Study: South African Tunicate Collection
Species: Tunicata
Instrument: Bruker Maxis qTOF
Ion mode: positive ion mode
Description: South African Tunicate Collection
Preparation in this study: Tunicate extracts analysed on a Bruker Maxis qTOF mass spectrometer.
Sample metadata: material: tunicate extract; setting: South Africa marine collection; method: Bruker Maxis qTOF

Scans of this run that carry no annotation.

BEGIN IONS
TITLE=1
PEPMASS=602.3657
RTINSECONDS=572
602.368 100
292.152 18
275.150 17
274.146 17
337.107 13
482.322 13
599.500 12
219.134 10
246.156 10
184.074 10
246.148 9
600.491 9
293.152 8
247.147 8
333.163 8
370.196 7
542.362 7
122.098 6
END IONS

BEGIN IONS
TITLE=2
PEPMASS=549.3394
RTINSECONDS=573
549.340 100
184.073 17
322.204 11
377.191 10
489.319 10
371.101 7
189.056 7
276.163 7
435.296 7
546.377 7
541.357 6
285.011 6
261.067 6
437.209 6
283.242 5
456.349 5
379.214 5
258.150 5
END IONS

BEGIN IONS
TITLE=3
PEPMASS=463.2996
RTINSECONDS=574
463.298 100
403.252 7
115.056 7
84.892 7
235.206 7
133.101 5
165.091 5
461.367 4
461.258 4
END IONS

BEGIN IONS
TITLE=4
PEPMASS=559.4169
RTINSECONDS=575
559.419 100
184.073 12
355.223 10
176.103 9
337.105 9
433.799 9
247.120 9
251.050 8
352.102 8
453.215 8
382.309 8
301.209 8
249.120 7
321.226 7
203.069 7
273.218 6
232.119 6
333.178 6
END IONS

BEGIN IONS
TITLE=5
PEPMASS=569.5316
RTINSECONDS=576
569.529 100
317.251 12
149.022 11
527.354 9
550.413 8
567.538 8
227.031 7
453.414 6
482.309 6
567.316 6
332.302 6
549.338 6
481.204 5
305.244 5
121.098 5
131.090 5
97.047 5
331.305 5
END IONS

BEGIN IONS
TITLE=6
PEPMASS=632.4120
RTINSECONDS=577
632.408 100
205.086 75
337.109 42
251.091 40
403.207 35
291.085 34
630.408 33
460.270 30
430.289 22
187.074 22
331.195 21
348.143 20
523.263 19
269.103 19
297.238 18
629.510 18
516.334 16
572.383 16
END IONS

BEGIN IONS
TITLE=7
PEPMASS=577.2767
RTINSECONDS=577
577.279 100
521.205 19
184.072 13
367.236 9
447.140 9
333.159 8
337.105 8
575.327 8
364.946 6
329.254 6
388.697 6
150.092 6
110.103 6
212.156 6
568.921 6
491.948 6
229.117 5
521.401 5
END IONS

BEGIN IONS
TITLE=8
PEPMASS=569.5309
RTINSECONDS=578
569.530 100
203.071 27
481.225 19
113.080 13
317.256 13
567.518 11
552.531 10
223.095 10
551.535 9
567.327 9
115.100 9
299.243 9
123.120 9
111.116 8
157.049 8
264.126 8
144.022 8
159.080 8
END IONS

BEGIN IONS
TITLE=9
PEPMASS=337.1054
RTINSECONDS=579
337.104 100
303.231 24
257.224 14
95.085 11
207.208 9
335.260 9
304.236 8
335.235 8
151.147 7
159.117 7
123.079 7
303.294 6
193.125 6
191.104 6
335.294 6
319.311 6
335.186 6
298.195 5
END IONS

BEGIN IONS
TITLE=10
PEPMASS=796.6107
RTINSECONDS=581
184.074 100
796.620 15
185.076 14
794.565 14
793.646 9
168.077 7
125.000 6
613.544 5
186.077 4
609.524 3
452.808 3
469.429 3
139.115 3
107.053 3
313.266 3
482.296 3
792.579 3
175.212 3
END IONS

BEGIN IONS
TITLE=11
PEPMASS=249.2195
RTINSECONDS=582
249.222 100
247.207 21
149.131 20
125.095 20
233.226 18
163.147 16
165.126 14
130.914 13
193.081 13
136.109 11
107.083 10
105.069 10
141.128 10
95.085 9
END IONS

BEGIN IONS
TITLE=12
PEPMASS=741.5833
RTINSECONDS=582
184.074 100
741.585 20
168.078 11
360.275 9
185.074 8
177.163 8
558.476 8
738.537 8
724.535 8
739.556 7
254.255 7
561.518 7
737.965 6
430.211 6
305.725 6
571.367 6
732.130 5
151.083 5
END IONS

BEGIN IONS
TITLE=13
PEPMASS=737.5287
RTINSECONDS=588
184.074 100
168.078 45
735.603 33
125.002 11
360.264 11
150.065 11
359.261 9
337.114 9
169.074 8
595.505 8
597.513 7
467.299 7
378.275 7
280.298 7
596.515 6
734.266 6
734.481 6
243.150 6
END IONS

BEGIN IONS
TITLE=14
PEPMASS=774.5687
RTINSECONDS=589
184.074 100
168.079 21
774.565 13
185.077 11
589.544 9
589.573 9
193.161 7
772.608 7
186.077 6
637.518 6
181.157 5
644.390 5
575.536 5
753.566 5
716.384 4
772.465 4
353.234 4
508.349 4
END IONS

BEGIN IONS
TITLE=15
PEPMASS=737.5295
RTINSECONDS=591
184.074 100
381.297 83
382.302 35
168.078 27
737.532 17
735.598 14
359.258 10
595.511 8
378.280 8
185.075 7
391.203 7
152.058 7
383.311 6
253.071 6
293.286 6
517.463 5
529.874 5
660.892 5
END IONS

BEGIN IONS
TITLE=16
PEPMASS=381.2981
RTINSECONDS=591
381.298 100
125.002 7
184.075 7
363.300 6
209.138 4
196.124 4
287.114 3
379.320 3
374.298 3
203.175 3
223.144 3
330.117 3
157.102 3
364.307 3
END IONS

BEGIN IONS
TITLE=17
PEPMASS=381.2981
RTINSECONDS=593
381.298 100
363.306 9
231.176 7
184.078 6
128.108 5
295.249 5
101.920 5
379.175 5
154.050 5
364.314 4
209.136 3
379.251 3
195.098 3
END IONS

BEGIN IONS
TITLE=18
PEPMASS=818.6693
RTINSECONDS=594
184.073 100
656.615 39
282.278 13
816.481 10
300.286 8
638.611 7
657.625 6
265.266 5
658.614 5
814.610 5
365.132 5
816.624 4
186.071 4
185.078 4
590.519 4
639.591 4
696.458 4
125.005 4
END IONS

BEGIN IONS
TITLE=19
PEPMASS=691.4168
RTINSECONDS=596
691.419 100
184.074 41
333.160 14
550.496 12
549.486 9
687.459 9
688.481 9
689.449 8
385.240 8
292.090 7
312.295 7
335.222 6
410.700 6
407.273 6
399.273 6
184.112 5
110.106 5
513.366 5
END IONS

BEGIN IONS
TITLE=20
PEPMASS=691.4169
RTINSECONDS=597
691.419 100
184.074 66
549.487 30
333.168 16
338.101 14
689.505 11
612.401 9
671.343 8
408.220 7
679.532 7
334.181 7
335.174 7
337.107 6
384.175 6
353.317 5
END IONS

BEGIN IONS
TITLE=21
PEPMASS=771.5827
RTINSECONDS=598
184.073 100
185.076 13
590.510 13
752.567 12
168.078 9
500.272 8
290.245 8
769.563 7
291.244 6
753.580 6
767.592 6
265.249 5
768.604 5
608.521 5
186.083 5
629.539 5
769.605 5
413.271 5
END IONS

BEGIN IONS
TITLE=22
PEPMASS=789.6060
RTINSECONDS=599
184.073 100
168.079 17
789.599 8
125.003 6
185.077 6
787.591 6
736.549 5
759.552 3
787.521 3
758.584 3
757.592 3
286.276 3
604.534 3
553.366 3
605.542 3
150.067 3
574.500 3
169.119 3
END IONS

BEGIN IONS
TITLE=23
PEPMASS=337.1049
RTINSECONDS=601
337.105 100
320.298 9
335.247 7
293.171 6
335.297 4
301.295 4
320.181 4
335.155 4
END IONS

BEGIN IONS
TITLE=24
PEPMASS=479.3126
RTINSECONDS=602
479.312 100
371.256 11
393.200 7
225.126 6
447.370 6
477.331 5
424.336 5
336.216 5
463.404 4
173.067 4
477.267 4
372.261 3
END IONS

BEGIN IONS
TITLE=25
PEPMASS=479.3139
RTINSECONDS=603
479.313 100
371.257 20
477.335 7
372.262 5
147.079 4
139.117 4
448.432 4
468.331 4
318.691 4
192.148 4
354.206 4
276.273 4
425.350 3
184.073 3
373.274 3
END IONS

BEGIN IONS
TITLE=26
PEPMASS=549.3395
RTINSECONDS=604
549.340 100
185.081 36
167.071 23
207.067 14
139.077 14
179.070 14
225.077 13
189.051 12
491.331 12
489.322 11
546.376 11
434.249 10
547.377 8
377.200 7
547.491 7
161.059 7
184.075 7
235.133 6
END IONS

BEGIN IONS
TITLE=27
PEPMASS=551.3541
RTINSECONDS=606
551.355 100
549.342 69
185.081 24
183.061 12
165.057 10
491.324 9
137.058 9
211.100 9
139.076 9
379.208 9
184.073 8
225.078 8
549.471 8
315.155 7
455.211 6
281.153 6
103.064 6
174.116 6
END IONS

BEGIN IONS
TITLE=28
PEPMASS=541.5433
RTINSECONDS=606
541.544 100
282.282 17
183.066 12
121.102 10
533.299 10
357.327 9
117.037 9
338.195 8
218.154 8
291.220 8
471.362 8
469.184 8
304.302 8
355.209 7
243.097 7
184.077 7
339.201 7
209.198 7
END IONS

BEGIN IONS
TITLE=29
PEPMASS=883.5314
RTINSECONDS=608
883.531 100
184.075 51
415.177 11
529.319 10
822.655 10
577.366 9
880.556 9
880.687 9
609.271 9
625.517 9
333.189 9
239.237 8
639.427 8
478.892 8
308.172 8
416.183 8
183.068 8
463.305 7
END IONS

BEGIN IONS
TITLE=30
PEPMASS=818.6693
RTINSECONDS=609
184.075 100
656.618 20
816.485 14
657.626 13
638.600 11
124.999 10
168.084 7
300.298 6
301.288 6
185.075 6
282.278 5
816.596 5
815.634 5
372.190 5
515.371 5
281.138 5
149.136 5
213.006 5
END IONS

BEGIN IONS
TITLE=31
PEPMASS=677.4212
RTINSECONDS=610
677.423 100
184.073 43
506.287 23
365.125 14
675.557 14
548.393 12
621.441 11
168.078 11
365.160 10
675.455 10
505.283 10
437.268 9
576.480 9
507.285 9
617.395 9
154.130 8
232.873 8
565.292 8
END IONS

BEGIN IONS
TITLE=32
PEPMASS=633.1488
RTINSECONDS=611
633.148 100
293.172 44
631.394 29
266.136 17
248.127 16
184.072 15
477.319 14
357.065 14
300.066 11
218.152 10
169.050 9
373.103 9
387.049 9
631.480 8
223.066 8
285.006 8
249.130 8
355.070 8
END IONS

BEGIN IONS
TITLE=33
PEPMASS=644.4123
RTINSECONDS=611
644.413 100
586.406 23
302.136 22
584.396 20
474.283 17
320.147 17
234.153 17
532.284 14
587.409 13
275.151 13
159.112 12
280.156 12
274.143 12
642.446 11
256.134 11
246.156 11
473.266 10
283.116 10
END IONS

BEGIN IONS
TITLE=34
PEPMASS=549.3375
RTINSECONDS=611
549.338 100
184.073 22
165.053 21
546.374 12
266.141 12
137.061 12
183.060 10
417.137 8
187.139 8
205.172 8
205.053 8
493.286 7
527.386 7
547.366 7
421.788 7
547.479 7
284.158 6
546.475 5
END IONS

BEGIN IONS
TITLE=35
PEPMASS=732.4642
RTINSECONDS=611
184.073 100
732.465 99
730.450 94
346.163 26
168.077 22
254.151 21
260.167 20
261.160 20
328.154 18
729.586 17
306.169 15
288.160 15
227.145 14
282.153 13
300.160 13
729.533 12
671.423 12
670.426 12
END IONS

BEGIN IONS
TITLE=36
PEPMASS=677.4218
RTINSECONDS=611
677.423 100
184.073 36
505.281 21
233.076 15
675.464 13
674.463 13
279.091 13
617.402 11
393.147 10
337.101 10
468.232 9
526.665 8
565.296 8
203.038 8
338.116 8
292.143 8
618.395 8
675.334 8
END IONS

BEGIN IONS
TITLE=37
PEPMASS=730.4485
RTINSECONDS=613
730.445 100
184.074 88
346.164 18
672.435 17
610.410 15
614.361 15
671.439 12
670.436 12
272.162 11
347.167 10
728.576 9
558.298 9
273.142 9
618.329 9
300.166 9
318.174 9
306.167 9
727.573 9
END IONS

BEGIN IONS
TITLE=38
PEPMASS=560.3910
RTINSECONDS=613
560.391 100
197.083 31
179.071 30
558.379 21
151.075 19
181.124 18
184.075 14
451.228 14
133.064 12
180.070 12
239.095 12
152.081 9
500.379 9
339.105 9
369.231 9
121.023 8
558.442 8
337.148 7
END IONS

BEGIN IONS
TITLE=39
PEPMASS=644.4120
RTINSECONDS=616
644.412 100
234.149 26
642.442 26
641.449 24
280.156 19
262.145 17
477.323 17
584.391 16
205.087 16
223.096 15
473.266 14
472.269 14
414.261 13
216.137 12
333.171 12
320.144 11
474.289 11
201.130 11
END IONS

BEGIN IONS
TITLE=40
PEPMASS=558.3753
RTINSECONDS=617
558.377 100
448.269 14
446.248 11
236.129 10
447.256 7
369.230 7
208.137 6
209.131 6
237.132 6
162.129 6
229.104 6
276.121 5
388.245 5
163.113 5
257.103 5
197.079 5
390.191 5
389.245 4
END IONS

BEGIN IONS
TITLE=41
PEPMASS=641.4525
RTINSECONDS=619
280.156 100
641.447 89
477.320 72
586.403 57
474.277 48
216.140 41
452.298 31
234.148 28
262.141 25
244.139 24
340.179 21
478.316 19
526.380 19
184.073 18
260.127 17
639.430 16
622.597 15
341.178 15
END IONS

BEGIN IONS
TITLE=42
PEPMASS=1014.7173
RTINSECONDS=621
560.392 100
561.395 33
563.354 16
477.317 9
558.372 9
562.393 7
478.320 6
559.382 5
500.374 5
254.138 4
565.361 4
236.125 2
501.383 2
448.279 2
237.132 2
564.363 2
502.387 2
END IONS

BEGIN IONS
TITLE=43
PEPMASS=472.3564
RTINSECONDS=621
171.066 100
153.054 50
125.061 22
283.193 21
135.045 12
172.071 9
395.315 8
154.058 8
294.249 5
362.238 4
113.129 4
102.044 4
97.066 4
121.017 4
184.050 4
138.106 4
365.323 4
469.921 3
END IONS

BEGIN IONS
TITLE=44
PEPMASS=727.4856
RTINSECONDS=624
337.105 100
727.485 67
184.074 55
388.246 27
361.210 22
477.314 18
338.104 17
315.209 16
361.273 16
724.534 12
505.361 11
725.506 10
250.156 10
667.467 10
333.172 10
414.274 10
288.189 9
663.483 9
END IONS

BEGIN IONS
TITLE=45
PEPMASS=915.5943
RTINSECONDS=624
259.170 100
260.173 32
184.074 11
803.473 8
859.530 7
185.077 6
788.562 5
879.099 5
804.469 5
677.981 5
177.097 4
908.098 4
856.509 4
913.537 4
544.339 4
630.413 3
413.272 3
474.351 3
END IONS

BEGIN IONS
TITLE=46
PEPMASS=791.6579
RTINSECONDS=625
184.074 100
168.078 13
337.106 7
791.656 7
185.077 6
789.556 4
788.563 4
124.997 3
338.111 3
474.354 3
789.622 3
104.106 3
117.072 3
475.303 2
475.355 2
401.220 2
341.303 2
614.939 2
END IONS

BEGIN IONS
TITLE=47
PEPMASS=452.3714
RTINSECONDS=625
413.268 100
210.114 71
136.113 29
414.267 29
228.122 25
150.094 17
208.101 16
415.275 16
211.122 13
165.096 12
182.114 11
164.108 10
203.180 10
207.117 8
149.020 7
289.187 7
393.305 7
95.089 7
END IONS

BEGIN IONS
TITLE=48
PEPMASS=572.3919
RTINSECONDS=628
572.392 100
400.245 13
248.129 11
202.123 9
460.266 7
512.368 7
288.122 7
220.134 6
230.120 6
317.169 5
266.140 4
348.147 3
513.374 3
249.134 3
461.272 2
177.086 2
401.251 2
174.128 2
END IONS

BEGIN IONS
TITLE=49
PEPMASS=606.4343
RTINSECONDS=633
606.435 100
276.161 40
217.124 26
258.149 16
189.136 15
336.179 13
434.274 12
235.135 11
149.101 11
190.124 10
322.165 10
277.168 10
435.292 9
184.075 9
218.120 8
304.151 8
216.143 7
146.123 7
END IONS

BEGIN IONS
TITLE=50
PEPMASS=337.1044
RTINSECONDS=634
337.104 100
335.172 13
321.311 8
335.216 8
212.219 8
303.304 5
256.259 5
109.103 5
END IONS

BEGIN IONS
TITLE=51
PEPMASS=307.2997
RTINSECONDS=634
307.300 100
305.300 12
305.156 7
153.134 5
107.115 4
264.288 4
305.247 4
291.269 3
251.238 3
305.355 3
305.290 3
END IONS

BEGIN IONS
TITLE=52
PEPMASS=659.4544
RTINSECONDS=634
659.460 100
599.430 14
333.141 12
274.142 12
223.144 10
184.084 10
247.134 9
657.450 9
547.339 8
487.325 7
334.119 7
335.272 7
353.207 7
335.201 6
252.118 6
417.271 6
486.291 6
465.337 6
END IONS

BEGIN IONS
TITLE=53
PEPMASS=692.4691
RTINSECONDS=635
692.470 100
184.075 30
689.511 29
690.532 22
632.447 17
520.317 17
284.156 16
200.089 14
634.458 13
185.079 12
154.090 12
152.060 11
302.158 11
499.340 11
368.287 10
633.451 10
521.328 10
228.087 9
END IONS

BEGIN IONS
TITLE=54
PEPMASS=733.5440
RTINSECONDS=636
733.543 100
184.073 54
731.543 9
168.080 9
359.258 8
310.315 7
388.235 7
731.487 7
569.311 6
730.545 6
730.626 6
378.276 6
185.085 6
603.496 6
597.502 5
305.878 5
482.275 5
581.572 5
END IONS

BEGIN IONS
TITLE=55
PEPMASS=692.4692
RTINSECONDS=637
692.473 100
689.515 62
690.519 46
360.322 29
184.073 21
549.486 18
580.341 18
228.087 13
520.327 13
633.457 13
581.339 12
632.463 12
610.465 9
514.003 9
430.301 8
308.286 7
184.104 7
251.028 7
END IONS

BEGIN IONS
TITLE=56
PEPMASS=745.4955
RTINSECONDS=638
184.074 100
745.497 96
168.078 37
685.473 27
379.225 23
573.353 16
185.077 15
413.268 13
743.587 11
742.580 11
439.242 11
663.490 11
277.161 10
686.474 9
380.240 9
419.182 8
389.280 8
421.239 8
END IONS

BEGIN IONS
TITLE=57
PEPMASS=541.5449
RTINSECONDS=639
541.547 100
319.312 14
539.575 5
538.552 5
305.282 4
282.277 4
345.319 4
388.388 4
401.384 4
212.193 4
258.049 4
528.323 4
317.290 3
360.328 3
331.318 3
524.491 3
513.510 3
346.317 3
END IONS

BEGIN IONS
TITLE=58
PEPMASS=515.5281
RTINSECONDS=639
515.529 100
319.312 12
246.184 9
332.318 9
475.307 8
161.133 7
513.414 7
177.165 6
285.227 6
334.337 6
306.314 5
184.076 5
512.399 5
513.510 5
290.272 4
109.102 4
END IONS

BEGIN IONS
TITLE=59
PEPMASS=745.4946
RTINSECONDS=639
184.074 100
745.499 61
168.079 59
685.479 26
379.223 14
686.479 13
491.346 13
742.570 12
573.357 9
124.999 9
529.357 9
513.330 8
278.140 7
741.601 7
743.566 7
277.155 7
285.157 6
295.162 6
END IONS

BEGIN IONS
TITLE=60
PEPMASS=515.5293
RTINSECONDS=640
515.528 100
305.294 13
283.132 7
290.264 7
471.308 7
109.077 7
133.099 6
513.287 6
513.497 5
320.300 5
319.306 5
336.798 5
513.416 4
END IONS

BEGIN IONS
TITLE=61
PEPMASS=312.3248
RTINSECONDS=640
312.327 100
310.182 10
237.116 10
277.283 7
292.681 6
293.283 6
111.043 5
272.273 5
171.116 5
310.273 5
END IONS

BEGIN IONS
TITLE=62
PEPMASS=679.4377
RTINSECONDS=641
677.424 100
679.439 78
677.493 68
184.073 28
239.090 25
233.084 24
237.110 20
221.080 18
279.089 16
257.102 16
215.070 15
567.314 14
237.075 13
617.403 12
339.341 11
193.085 10
505.291 10
338.336 10
END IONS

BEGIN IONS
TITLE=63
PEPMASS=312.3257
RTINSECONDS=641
312.326 100
237.113 17
209.116 9
149.058 8
115.081 7
271.265 7
310.228 7
191.107 6
153.055 6
293.179 6
116.106 6
297.292 5
251.240 5
END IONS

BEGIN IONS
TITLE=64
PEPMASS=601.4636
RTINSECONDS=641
601.464 100
322.161 10
291.193 7
599.408 7
434.292 7
276.158 7
307.195 6
206.079 5
359.349 5
458.386 5
545.386 5
599.511 5
584.517 4
304.159 4
546.456 4
598.521 4
322.210 4
599.584 4
END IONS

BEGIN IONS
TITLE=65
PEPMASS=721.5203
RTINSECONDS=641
721.521 100
184.074 32
361.273 18
719.467 17
718.440 15
718.576 14
364.262 14
685.436 14
718.626 13
333.235 11
719.628 11
666.477 10
337.107 10
583.505 9
546.482 9
444.434 9
330.280 9
663.457 8
END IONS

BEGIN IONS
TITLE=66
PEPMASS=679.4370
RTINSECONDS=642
677.497 100
677.424 72
679.439 59
193.086 30
239.091 25
184.070 21
279.085 17
619.405 16
237.076 13
221.081 11
255.095 10
239.121 10
676.560 10
175.078 9
199.149 9
365.135 9
165.090 9
233.083 9
END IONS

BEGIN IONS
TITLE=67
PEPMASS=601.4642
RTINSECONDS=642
601.464 100
322.168 22
599.527 11
258.150 10
425.337 10
598.315 10
421.260 9
599.409 8
598.424 8
598.511 8
329.305 7
178.125 7
337.103 7
406.743 7
359.339 7
434.287 6
184.078 6
276.158 6
END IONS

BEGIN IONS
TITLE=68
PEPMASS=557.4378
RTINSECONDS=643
557.438 100
555.556 15
554.556 11
555.359 10
555.440 8
282.281 8
399.311 6
554.506 5
453.278 5
184.071 5
133.094 5
382.352 4
537.469 4
283.280 4
555.482 4
311.295 4
539.440 3
356.325 3
END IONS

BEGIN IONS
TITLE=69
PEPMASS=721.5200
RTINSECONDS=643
721.519 100
184.073 15
719.470 12
168.082 7
364.263 6
685.430 6
179.110 5
361.278 5
125.007 5
495.257 5
718.627 5
300.290 5
129.053 5
515.258 5
574.362 5
663.485 5
547.331 4
548.330 4
END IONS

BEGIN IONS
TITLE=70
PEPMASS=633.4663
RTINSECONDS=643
633.468 100
631.546 9
521.310 9
631.433 7
171.058 6
630.517 6
148.852 6
111.044 6
391.235 5
119.047 5
224.101 5
623.356 5
297.241 5
98.061 5
363.298 4
630.369 4
184.100 4
418.304 4
END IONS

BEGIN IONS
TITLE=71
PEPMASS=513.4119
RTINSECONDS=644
513.412 100
305.295 7
511.487 4
304.276 3
290.276 3
319.308 3
511.367 2
499.500 2
487.826 2
489.821 2
511.279 2
498.494 1
510.377 1
306.294 1
495.444 1
END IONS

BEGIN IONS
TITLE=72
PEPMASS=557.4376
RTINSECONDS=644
557.437 100
554.546 15
555.555 9
555.356 8
152.055 7
300.289 5
243.156 5
554.390 5
309.174 4
301.296 4
555.856 4
217.096 3
270.276 3
282.279 3
314.208 3
554.484 3
END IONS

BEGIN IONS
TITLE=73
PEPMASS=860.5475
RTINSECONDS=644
860.550 100
858.529 23
184.075 21
360.184 17
378.190 15
321.132 14
800.529 12
415.174 12
418.185 11
801.531 10
332.187 10
798.514 10
749.417 9
342.171 9
858.643 8
857.672 8
740.498 8
799.530 7
END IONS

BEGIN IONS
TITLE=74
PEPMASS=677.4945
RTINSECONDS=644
677.496 100
674.457 22
675.466 16
239.092 11
184.071 10
211.096 8
279.089 7
335.220 7
109.104 7
305.175 6
421.263 6
295.129 5
193.087 5
617.399 5
176.108 5
383.337 4
215.099 4
619.420 4
END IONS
